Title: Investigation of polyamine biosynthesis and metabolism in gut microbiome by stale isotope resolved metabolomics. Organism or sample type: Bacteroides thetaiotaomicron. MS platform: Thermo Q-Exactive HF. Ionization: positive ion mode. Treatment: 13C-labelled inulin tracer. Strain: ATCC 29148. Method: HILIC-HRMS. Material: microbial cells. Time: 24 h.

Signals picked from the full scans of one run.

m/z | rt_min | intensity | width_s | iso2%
101.079 | 19.78 | 4.1e5 | 4 | -
59.061 | 19.78 | 1.8e6 | 3 | -
74.097 | 19.80 | 6.8e5 | 1 | -
101.079 | 19.80 | 4.0e5 | 3 | -
89.080 | 19.80 | 2.9e5 | 23 | -
284.197 | 19.81 | 4.9e5 | 270 | -
59.061 | 19.83 | 1.8e6 | 2 | -
114.092 | 19.85 | 4.7e5 | 8 | -
59.061 | 19.87 | 1.8e6 | 1 | -
59.061 | 19.88 | 1.6e6 | 2 | -
74.097 | 19.89 | 7.1e5 | 5 | -
59.061 | 19.93 | 1.7e6 | 1 | -
74.097 | 19.93 | 6.9e5 | 2 | -
114.092 | 19.97 | 4.2e5 | 1 | -
59.061 | 19.97 | 1.7e6 | 2 | -
74.097 | 19.98 | 7.4e5 | 4 | -
147.113 | 19.98 | 4.7e5 | 41 | -
112.087 | 19.98 | 2.9e5 | 3 | -
59.061 | 19.99 | 1.8e6 | 1 | -
74.097 | 19.99 | 6.8e5 | 1 | -
101.080 | 19.99 | 3.8e5 | 1 | -
74.097 | 20.01 | 7.0e5 | 3 | -
112.087 | 20.01 | 2.6e5 | 1 | -
59.061 | 20.02 | 1.7e6 | 4 | -
59.061 | 20.06 | 1.5e6 | 2 | -
116.071 | 20.06 | 2.6e5 | 2 | -
133.097 | 20.09 | 5.3e5 | 6 | -
130.159 | 20.09 | 3.4e5 | 56 | -
112.087 | 20.09 | 2.6e5 | 1 | -
59.061 | 20.09 | 1.7e6 | 2 | -
116.071 | 20.09 | 3.3e5 | 8 | -
74.097 | 20.10 | 6.0e5 | 1 | -
59.061 | 20.10 | 1.6e6 | 2 | -
114.092 | 20.11 | 4.5e5 | 8 | -
101.080 | 20.13 | 3.7e5 | 1 | -
74.097 | 20.14 | 7.4e5 | 1 | -
133.097 | 20.14 | 5.2e5 | 6 | -
59.061 | 20.15 | 1.7e6 | 3 | -
114.092 | 20.15 | 4.5e5 | 1 | -
114.092 | 20.17 | 4.4e5 | 3 | -
74.097 | 20.18 | 7.3e5 | 2 | -
59.061 | 20.19 | 1.6e6 | 2 | -
114.092 | 20.22 | 4.3e5 | 3 | -
116.071 | 20.22 | 3.1e5 | 7 | -
133.097 | 20.23 | 5.1e5 | 5 | -
111.092 | 20.24 | 4.1e5 | 23 | -
59.061 | 20.24 | 1.6e6 | 2 | -
74.097 | 20.26 | 7.4e5 | 6 | -
59.061 | 20.26 | 1.6e6 | 1 | -
59.061 | 20.28 | 1.6e6 | 1 | -
114.092 | 20.28 | 4.0e5 | 1 | -
101.080 | 20.28 | 3.9e5 | 1 | -
59.061 | 20.30 | 1.6e6 | 2 | -
116.071 | 20.31 | 2.6e5 | 1 | -
101.080 | 20.31 | 3.6e5 | 1 | -
114.092 | 20.33 | 4.4e5 | 1 | -
59.061 | 20.34 | 1.6e6 | 1 | -
133.097 | 20.34 | 4.8e5 | 4 | -
59.061 | 20.38 | 1.6e6 | 4 | -
133.097 | 20.40 | 4.6e5 | 13 | -
74.097 | 20.41 | 7.6e5 | 4 | -
59.061 | 20.42 | 1.4e6 | 1 | -
59.061 | 20.44 | 1.6e6 | 2 | -
74.097 | 20.44 | 7.3e5 | 3 | -
59.061 | 20.46 | 1.4e6 | 1 | -
59.061 | 20.48 | 1.4e6 | 1 | -
74.097 | 20.49 | 6.9e5 | 2 | -
59.061 | 20.50 | 1.5e6 | 3 | -
103.131 | 20.50 | 2.5e5 | 4 | -
74.097 | 20.56 | 6.6e5 | 1 | -
59.061 | 20.58 | 1.5e6 | 2 | -
74.097 | 20.60 | 7.6e5 | 2 | -
59.061 | 20.60 | 1.5e6 | 1 | -
74.097 | 20.61 | 6.8e5 | 1 | -
74.097 | 20.62 | 7.0e5 | 1 | -
133.097 | 20.62 | 4.0e5 | 2 | -
101.079 | 20.62 | 3.9e5 | 6 | -
128.954 | 20.63 | 2.6e5 | 3 | -
59.061 | 20.64 | 1.5e6 | 2 | -
130.098 | 20.64 | 6.5e5 | 2 | -
133.097 | 20.66 | 3.5e5 | 8 | -
130.098 | 20.68 | 6.0e5 | 3 | -
128.954 | 20.68 | 2.7e5 | 2 | -
116.071 | 20.68 | 2.6e5 | 22 | -
59.061 | 20.71 | 1.5e6 | 2 | -
74.097 | 20.71 | 7.4e5 | 6 | -
130.098 | 20.71 | 5.7e5 | 1 | -
114.092 | 20.71 | 4.4e5 | 30 | -
111.092 | 20.71 | 4.2e5 | 34 | -
101.079 | 20.71 | 3.9e5 | 2 | -
59.061 | 20.71 | 1.5e6 | 2 | -
128.954 | 20.72 | 3.5e5 | 3 | -
130.098 | 20.73 | 4.9e5 | 5 | -
128.954 | 20.73 | 4.1e5 | 1 | -
101.079 | 20.73 | 3.7e5 | 2 | -
59.061 | 20.76 | 1.4e6 | 2 | -
74.097 | 20.76 | 7.4e5 | 4 | -
59.061 | 20.77 | 1.4e6 | 2 | -
59.061 | 20.80 | 1.4e6 | 1 | -
74.097 | 20.80 | 7.4e5 | 2 | -
101.079 | 20.81 | 3.9e5 | 3 | -
59.061 | 20.82 | 1.4e6 | 2 | -
130.098 | 20.83 | 4.2e5 | 5 | -
59.061 | 20.84 | 1.4e6 | 2 | -
74.097 | 20.86 | 7.5e5 | 3 | -
113.108 | 20.86 | 4.1e5 | 79 | -
74.097 | 20.88 | 6.9e5 | 2 | -
130.098 | 20.88 | 3.9e5 | 6 | -
74.097 | 20.92 | 6.7e5 | 1 | -
62.982 | 20.94 | 3.0e5 | 1 | -
101.080 | 20.95 | 3.7e5 | 1 | -
74.097 | 20.96 | 6.9e5 | 3 | -
101.079 | 20.96 | 4.1e5 | 4 | -
62.982 | 20.96 | 4.1e5 | 1 | -
74.097 | 20.98 | 6.4e5 | 1 | -
114.092 | 20.99 | 3.8e5 | 2 | -
102.128 | 20.99 | 3.3e6 | 2 | -
59.061 | 20.99 | 1.3e6 | 2 | -
62.982 | 20.99 | 7.2e5 | 3 | -
234.077 | 20.99 | 5.9e5 | 30 | -
111.092 | 20.99 | 4.2e5 | 3 | -
130.098 | 20.99 | 3.4e5 | 3 | -
74.097 | 21.00 | 6.8e5 | 2 | -
128.954 | 21.00 | 3.0e6 | 4 | -
168.946 | 21.00 | 7.7e5 | 4 | -
234.918 | 21.00 | 3.7e5 | 9 | -
64.016 | 21.00 | 3.3e5 | 3 | -
